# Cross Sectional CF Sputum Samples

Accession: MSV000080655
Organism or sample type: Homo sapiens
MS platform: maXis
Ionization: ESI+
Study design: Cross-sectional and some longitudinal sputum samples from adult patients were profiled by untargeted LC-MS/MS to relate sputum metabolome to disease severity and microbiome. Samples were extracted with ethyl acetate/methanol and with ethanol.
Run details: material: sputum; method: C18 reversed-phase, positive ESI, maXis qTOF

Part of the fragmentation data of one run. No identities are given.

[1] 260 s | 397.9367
peaks = [(110.0383, 100), (193.0703, 48), (223.1163, 46), (233.8076, 57), (258.1302, 46), (260.8427, 53), (282.1342, 58), (315.1481, 76), (321.6540, 60), (336.1615, 56), (337.0906, 52), (352.8610, 48), (356.6954, 52), (361.0452, 48)]

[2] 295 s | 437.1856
peaks = [(98.9476, 13), (110.0385, 16), (113.9738, 13), (123.0114, 13), (161.1092, 12), (190.1065, 13), (244.0683, 13), (265.0595, 13), (298.2608, 19), (299.2533, 15), (304.1186, 12), (319.0814, 13), (336.2563, 13), (437.1857, 100)]

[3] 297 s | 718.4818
peaks = [(111.0044, 8), (120.0492, 13), (145.0984, 7), (159.0557, 8), (184.0505, 40), (197.1053, 7), (283.1637, 10), (288.2862, 8), (304.2705, 100), (304.3207, 7), (305.2760, 33), (337.1464, 7), (368.9527, 7), (437.1836, 9)]

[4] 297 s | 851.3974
peaks = [(86.0581, 17), (120.0455, 9), (129.0668, 8), (189.0143, 8), (189.0990, 8), (286.1254, 8), (345.1132, 9), (371.4236, 8), (426.3951, 8), (437.1854, 100), (438.1878, 30), (439.1869, 16), (753.4407, 8), (807.9993, 11)]

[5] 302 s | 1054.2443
peaks = [(147.0488, 7), (153.0360, 5), (230.0974, 9), (244.0931, 5), (341.1435, 10), (358.1628, 100), (359.1649, 19), (437.1827, 5), (471.2543, 18), (472.2558, 6), (490.2956, 4), (699.8099, 4), (1051.0635, 5), (1054.2367, 5)]

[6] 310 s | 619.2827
peaks = [(95.0472, 7), (99.0464, 6), (119.0561, 6), (160.9249, 6), (203.0361, 6), (283.0038, 100), (337.2621, 38), (338.2642, 15), (339.2699, 16), (361.2637, 14), (437.1854, 13), (439.2155, 8), (540.0018, 9), (619.2765, 14)]

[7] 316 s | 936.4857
peaks = [(135.0560, 5), (195.0062, 5), (263.2242, 5), (337.2616, 100), (337.3252, 6), (338.2674, 22), (361.2605, 5), (437.1931, 6), (494.3207, 6), (516.2914, 7), (518.3006, 5), (521.2807, 5), (522.2782, 16), (523.2812, 5)]

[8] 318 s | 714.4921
peaks = [(84.0443, 7), (104.0783, 6), (107.0531, 5), (159.0463, 4), (184.0503, 10), (252.2863, 7), (266.2421, 4), (282.2630, 100), (283.2712, 13), (299.1087, 4), (300.2727, 17), (438.1949, 10), (497.1808, 5), (542.3126, 10)]

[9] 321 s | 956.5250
peaks = [(184.0525, 5), (337.2563, 3), (359.2547, 3), (460.2754, 5), (478.2863, 8), (479.2899, 3), (483.2448, 12), (542.3168, 100), (543.3185, 28), (544.2631, 3), (544.3218, 5), (566.3124, 6)]

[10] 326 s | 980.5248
peaks = [(104.0728, 19), (105.0779, 6), (155.0472, 7), (167.0533, 6), (313.2662, 8), (356.2110, 6), (507.2445, 11), (508.2452, 9), (521.3252, 9), (542.3124, 14), (566.3136, 100), (567.3207, 41), (567.3922, 6), (570.2681, 7)]

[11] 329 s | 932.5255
peaks = [(459.2400, 17), (460.2445, 5), (496.3356, 4), (518.3165, 100), (519.3186, 29), (520.3270, 4)]

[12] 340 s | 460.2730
peaks = [(96.9892, 13), (136.8996, 13), (173.0714, 12), (175.0860, 12), (176.9707, 58), (194.9832, 17), (270.9081, 17), (281.2271, 10), (287.2265, 15), (337.2538, 12), (384.4401, 12), (399.2169, 11), (417.2270, 100), (419.2338, 18)]

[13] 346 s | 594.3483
peaks = [(79.0131, 9), (86.0618, 9), (104.0731, 42), (120.9448, 11), (146.9507, 17), (164.9655, 16), (208.0756, 9), (319.2162, 9), (352.9282, 9), (389.2988, 16), (535.2722, 100), (536.2737, 44), (537.2697, 11), (594.3416, 11)]

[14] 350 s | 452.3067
peaks = [(55.9248, 11), (124.9776, 7), (154.9853, 20), (174.0690, 8), (191.9394, 8), (242.2022, 8), (280.2848, 100), (281.2871, 19), (298.2961, 46), (299.2959, 12), (358.2328, 8), (378.2697, 10), (437.3055, 11), (452.3122, 11)]

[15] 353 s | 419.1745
peaks = [(124.9997, 13), (130.0473, 12), (135.0892, 16), (146.9557, 12), (148.0569, 12), (161.0662, 12), (184.0477, 12), (198.0358, 14), (221.0356, 12), (285.0907, 11), (321.1248, 12), (356.2073, 14), (363.1445, 13), (419.1754, 100)]

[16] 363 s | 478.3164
peaks = [(81.0324, 12), (94.9785, 14), (98.9950, 12), (141.9944, 14), (147.0859, 13), (176.0843, 12), (193.0731, 12), (198.9490, 12), (204.8418, 14), (306.3022, 13), (310.2959, 49), (341.2932, 100), (404.2879, 13), (478.3154, 99)]

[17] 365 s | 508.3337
peaks = [(81.0313, 9), (95.0487, 16), (97.0638, 11), (98.9476, 10), (123.0837, 10), (125.0999, 8), (133.0623, 11), (137.1042, 10), (154.9805, 10), (294.2705, 11), (336.3130, 40), (367.3109, 100), (368.3125, 23), (381.1740, 10)]

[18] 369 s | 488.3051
peaks = [(98.9482, 9), (120.9331, 8), (145.9691, 10), (176.9684, 52), (194.9840, 11), (226.2352, 10), (244.2468, 9), (365.2899, 14), (427.2524, 16), (445.2613, 100), (446.2658, 36), (447.2746, 23), (472.4094, 11), (488.3074, 15)]

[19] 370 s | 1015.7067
peaks = [(104.0715, 6), (184.0481, 7), (467.3925, 4), (532.3677, 9), (546.3488, 15), (547.3491, 4), (548.2889, 6), (550.3819, 100), (551.3831, 47), (552.3359, 5), (552.3914, 14), (553.3895, 5), (572.3668, 5), (769.5925, 4)]

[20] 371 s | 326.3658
peaks = [(79.0150, 12), (91.0166, 15), (150.0452, 9), (184.1815, 12), (186.1979, 100), (187.2001, 35), (198.9044, 16), (227.0777, 12), (259.7365, 9), (260.3231, 12), (264.2534, 15), (268.2505, 13), (306.1366, 11), (326.3644, 83)]

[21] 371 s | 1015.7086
peaks = [(141.9993, 17), (184.0519, 54), (467.3329, 16), (525.3672, 16), (546.3430, 19), (546.4062, 19), (548.3969, 16), (550.3823, 100), (550.8763, 16), (551.3824, 84), (572.3618, 22), (716.5380, 17), (742.5816, 19), (786.5947, 20)]

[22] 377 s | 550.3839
peaks = [(95.0561, 10), (102.0556, 17), (104.0732, 21), (106.0524, 11), (184.0510, 100), (219.1541, 61), (220.1578, 21), (265.0306, 11), (270.2613, 73), (270.3221, 10), (271.2650, 10), (305.1980, 14), (548.4619, 81), (550.3807, 24)]

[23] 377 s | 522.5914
peaks = [(85.0648, 6), (124.9704, 8), (140.0747, 6), (163.0915, 6), (184.0511, 24), (185.0558, 8), (234.1364, 10), (270.2598, 22), (270.3040, 8), (277.1554, 9), (288.2718, 8), (339.2773, 12), (341.2993, 7), (522.5925, 100)]

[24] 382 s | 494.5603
peaks = [(86.0581, 2), (154.9804, 3), (178.0341, 3), (184.0494, 4), (185.0499, 2), (224.0467, 2), (242.2717, 4), (270.2932, 5), (270.3240, 3), (313.2627, 3), (320.3185, 7), (321.3217, 3), (474.2121, 2), (494.5581, 100)]

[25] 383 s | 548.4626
peaks = [(184.0506, 4), (219.1544, 62), (220.1563, 9), (270.2632, 100), (271.2680, 13), (272.2722, 5), (288.2766, 6), (305.1988, 9), (548.4622, 51)]

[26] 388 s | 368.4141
peaks = [(91.0318, 8), (109.0667, 10), (116.0725, 8), (133.0671, 8), (148.0861, 8), (180.9993, 9), (184.0588, 8), (190.9409, 7), (244.2829, 9), (245.2036, 9), (324.3161, 12), (326.1195, 8), (338.3341, 7), (368.4143, 100)]

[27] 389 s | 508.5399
peaks = [(109.0684, 7), (132.0666, 6), (240.1029, 6), (256.2469, 16), (275.3172, 6), (282.3082, 6), (338.3257, 6), (369.3324, 12), (370.3243, 7), (375.1844, 8), (492.5426, 6), (494.4415, 6), (496.0695, 6), (508.5410, 100)]

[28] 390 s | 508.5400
peaks = [(88.0641, 6), (107.0553, 6), (136.0633, 8), (167.9619, 6), (193.1120, 6), (238.1906, 7), (256.2455, 12), (257.2592, 8), (270.2628, 8), (300.1174, 6), (369.3319, 8), (451.2167, 7), (506.9409, 5), (508.5382, 100)]

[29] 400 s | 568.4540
peaks = [(67.0993, 6), (89.0241, 5), (102.0589, 8), (169.0614, 19), (181.0267, 18), (181.0607, 7), (197.0589, 26), (197.0816, 8), (297.2017, 5), (298.2963, 100), (299.2997, 26), (316.3083, 19), (550.4417, 5), (568.4557, 62)]

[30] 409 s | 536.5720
peaks = [(189.1568, 7), (229.1378, 6), (253.1149, 7), (264.2547, 7), (281.2815, 9), (282.2641, 40), (283.2691, 13), (284.2834, 9), (285.3127, 7), (299.2881, 12), (493.5460, 10), (497.2633, 10), (534.5958, 7), (536.5729, 100)]

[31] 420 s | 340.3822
peaks = [(98.0594, 8), (108.0472, 8), (109.0728, 8), (130.0360, 7), (143.0436, 10), (165.1035, 7), (183.0620, 7), (237.2248, 8), (296.1447, 8), (296.3147, 7), (314.3158, 7), (324.3106, 16), (338.3283, 19), (340.3817, 100)]

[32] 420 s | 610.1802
peaks = [(133.0563, 27), (167.0285, 23), (207.0131, 17), (221.0611, 17), (239.0764, 57), (281.0327, 22), (284.9955, 36), (285.9909, 17), (299.0452, 51), (301.0422, 20), (355.0604, 100), (356.0613, 26), (373.0706, 29), (415.0297, 20)]

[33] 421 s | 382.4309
peaks = [(111.9639, 5), (126.0580, 6), (130.0360, 6), (153.0287, 8), (177.9042, 6), (201.0522, 6), (214.2349, 13), (214.2640, 7), (221.1340, 8), (242.2628, 7), (288.0859, 6), (293.0744, 7), (363.3228, 8), (382.4310, 100)]

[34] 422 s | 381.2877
peaks = [(92.9027, 40), (109.0673, 100), (121.0674, 33), (128.0866, 46), (139.0787, 28), (214.0984, 27), (214.2467, 26), (238.1046, 36), (242.1466, 27), (267.2685, 27), (270.2867, 28), (273.1607, 26), (324.7422, 26), (337.1137, 27)]

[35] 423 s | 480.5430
peaks = [(85.0721, 4), (109.0687, 4), (172.1440, 6), (214.2351, 4), (228.2108, 5), (228.2476, 7), (256.2469, 10), (256.2811, 4), (257.3102, 4), (270.2670, 4), (284.2824, 5), (396.0089, 4), (435.9764, 4), (480.5436, 100)]

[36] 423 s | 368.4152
peaks = [(81.0325, 9), (96.9892, 6), (117.0794, 7), (149.9672, 7), (179.0944, 7), (186.9835, 8), (191.1168, 6), (195.9042, 7), (309.1248, 6), (309.2820, 6), (324.3180, 11), (349.3597, 6), (351.9880, 8), (368.4137, 100)]

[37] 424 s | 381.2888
peaks = [(71.0465, 37), (108.9899, 46), (109.0690, 100), (158.1603, 47), (170.0662, 44), (200.1037, 52), (203.2518, 52), (215.2463, 75), (218.8755, 62), (242.2644, 55), (285.0878, 35), (312.1104, 42), (339.1503, 42), (381.2857, 42)]

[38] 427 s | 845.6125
peaks = [(146.9536, 25), (183.0717, 17), (184.0504, 100), (185.0544, 20), (279.0684, 13), (297.0830, 22), (337.0844, 13), (721.4740, 17), (780.5486, 34), (785.5376, 17), (786.5424, 15), (787.5464, 14), (842.6609, 14), (845.6087, 67)]

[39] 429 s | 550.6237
peaks = [(135.0885, 7), (175.0623, 8), (184.0453, 7), (229.2188, 7), (242.2642, 12), (266.2684, 8), (268.1045, 7), (271.3271, 7), (294.2978, 7), (309.2645, 15), (370.3175, 8), (464.5136, 7), (535.4623, 7), (550.6237, 100)]

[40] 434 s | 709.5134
peaks = [(184.0503, 100), (186.0532, 11), (439.1961, 8), (495.2572, 12), (495.2999, 8), (496.2703, 13), (551.3240, 53), (552.3299, 16), (607.3884, 39), (608.3854, 19), (609.3849, 8), (663.4509, 41), (664.4576, 18), (705.5119, 8)]

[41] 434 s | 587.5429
peaks = [(312.2930, 15), (329.1136, 14), (349.3527, 12), (358.2184, 11), (365.1333, 12), (404.7126, 12), (498.3839, 12), (498.4416, 11), (521.3519, 13), (530.3597, 11), (569.4895, 12), (584.5408, 14), (585.4678, 22), (587.5413, 100)]

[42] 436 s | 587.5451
peaks = [(89.0241, 15), (167.0358, 12), (210.0595, 11), (298.2914, 10), (337.2197, 12), (341.3209, 12), (351.1271, 12), (384.3738, 12), (405.2283, 11), (423.4041, 12), (569.0480, 12), (574.5050, 12), (585.4663, 35), (587.5454, 100)]

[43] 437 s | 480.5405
peaks = [(83.0499, 6), (118.9152, 6), (121.0760, 6), (135.0676, 6), (198.1953, 6), (228.2083, 9), (240.2536, 9), (256.2485, 7), (257.2461, 7), (257.2812, 6), (296.2720, 7), (356.0123, 6), (472.9359, 6), (480.5426, 100)]

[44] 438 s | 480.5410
peaks = [(73.1013, 10), (126.8765, 12), (127.0804, 9), (228.2127, 16), (229.2249, 10), (257.2520, 16), (283.1505, 10), (284.2745, 12), (326.3317, 9), (340.3334, 9), (370.3250, 9), (436.7943, 10), (478.4908, 9), (480.5380, 100)]

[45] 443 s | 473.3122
peaks = [(158.1277, 5), (164.0808, 5), (177.1680, 5), (249.0510, 52), (250.0532, 9), (268.0623, 5), (305.1166, 100), (306.1208, 27), (307.1223, 9), (342.2896, 5), (361.1824, 74), (362.1877, 31), (417.2542, 10), (418.2488, 6)]

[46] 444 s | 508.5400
peaks = [(102.0617, 4), (102.0758, 3), (156.1537, 4), (204.0575, 4), (223.0246, 3), (239.0506, 3), (256.2474, 15), (256.2804, 3), (258.2657, 4), (284.2788, 4), (285.2824, 3), (326.3279, 4), (506.5535, 5), (508.5424, 100)]

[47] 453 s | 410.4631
peaks = [(91.0242, 9), (95.0541, 7), (107.0515, 6), (109.0686, 11), (133.9561, 6), (186.1953, 6), (200.1399, 6), (242.2688, 8), (270.2637, 6), (274.7928, 8), (280.1543, 5), (366.3988, 6), (393.4336, 8), (410.4634, 100)]

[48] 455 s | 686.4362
peaks = [(117.0750, 2), (240.0750, 2), (284.9933, 3), (411.3780, 2), (425.2506, 2), (429.0796, 2), (495.7283, 2), (497.2760, 2), (499.2755, 3), (553.3273, 3), (554.3232, 3), (610.3904, 4), (683.4982, 4), (686.4356, 100)]

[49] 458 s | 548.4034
peaks = [(85.0631, 10), (154.9853, 16), (157.9528, 10), (228.2118, 10), (376.3840, 100), (377.3902, 10), (378.3914, 13), (394.3964, 42), (395.3939, 14), (474.3640, 18), (508.5322, 10), (530.3962, 19), (531.3830, 12), (548.4059, 11)]

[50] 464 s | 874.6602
peaks = [(104.0763, 11), (184.0513, 100), (212.0753, 10), (267.9902, 14), (337.0891, 14), (337.1199, 13), (669.4353, 12), (671.6282, 11), (728.5078, 24), (749.4829, 10), (768.5814, 14), (806.5593, 19), (808.5727, 21), (819.6248, 17)]

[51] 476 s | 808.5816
peaks = [(98.9476, 11), (107.9149, 11), (129.0741, 11), (138.0207, 13), (181.9204, 15), (184.0499, 100), (185.0588, 11), (208.0900, 14), (274.0747, 11), (276.0101, 16), (301.9867, 11), (501.1784, 13), (558.7563, 12), (604.7096, 11)]

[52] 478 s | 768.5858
peaks = [(86.0599, 8), (145.9715, 8), (146.9557, 8), (184.0499, 100), (185.0490, 10), (213.0928, 9), (233.1422, 9), (270.1295, 8), (553.2344, 8), (689.8747, 11), (698.8373, 9), (709.5195, 12), (710.6902, 8), (731.7238, 10)]
